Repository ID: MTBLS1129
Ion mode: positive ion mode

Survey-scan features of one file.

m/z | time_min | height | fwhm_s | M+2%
523.984 | 3.07 | 1.1e4 | 2 | -
195.112 | 3.07 | 6.1e3 | 3 | -
690.343 | 3.07 | 4.4e3 | 2 | -
126.994 | 3.07 | 4.1e3 | 2 | -
785.473 | 3.07 | 4.0e3 | 2 | -
486.888 | 3.07 | 3.4e3 | 2 | -
491.949 | 3.07 | 3.2e3 | 3 | -
159.012 | 3.08 | 1.8e4 | 2 | -
200.039 | 3.08 | 1.8e4 | 3 | -
177.023 | 3.08 | 1.5e4 | 2 | -
123.526 | 3.08 | 1.4e4 | 3 | -
264.055 | 3.08 | 1.4e4 | 3 | -
371.079 | 3.08 | 1.3e4 | 2 | -
186.042 | 3.08 | 6.6e3 | 1 | -
357.132 | 3.08 | 6.0e3 | 2 | -
455.031 | 3.08 | 6.0e3 | 2 | -
112.016 | 3.08 | 5.4e3 | 2 | -
675.311 | 3.08 | 4.2e3 | 2 | -
352.986 | 3.08 | 3.9e3 | 3 | -
255.010 | 3.08 | 3.6e3 | 8 | -
209.551 | 3.08 | 3.6e3 | 2 | -
364.652 | 3.08 | 3.5e3 | 2 | -
302.986 | 3.08 | 3.4e3 | 2 | -
115.537 | 3.08 | 3.1e3 | 2 | -
246.042 | 3.08 | 2.2e4 | 2 | -
200.036 | 3.08 | 1.6e4 | 3 | -
334.976 | 3.08 | 1.4e4 | 3 | -
671.875 | 3.08 | 5.8e3 | 2 | -
132.530 | 3.08 | 5.8e3 | 4 | -
268.013 | 3.08 | 5.6e3 | 2 | -
174.507 | 3.08 | 5.1e3 | 3 | -
235.043 | 3.08 | 4.9e3 | 2 | -
536.252 | 3.08 | 4.9e3 | 2 | -
165.501 | 3.08 | 4.7e3 | 3 | -
103.012 | 3.08 | 4.7e3 | 2 | -
627.327 | 3.09 | 7.3e3 | 2 | -
471.003 | 3.09 | 5.6e3 | 2 | -
470.751 | 3.09 | 4.6e3 | 2 | -
736.870 | 3.09 | 4.0e3 | 1 | -
344.254 | 3.09 | 1.6e4 | 2 | -
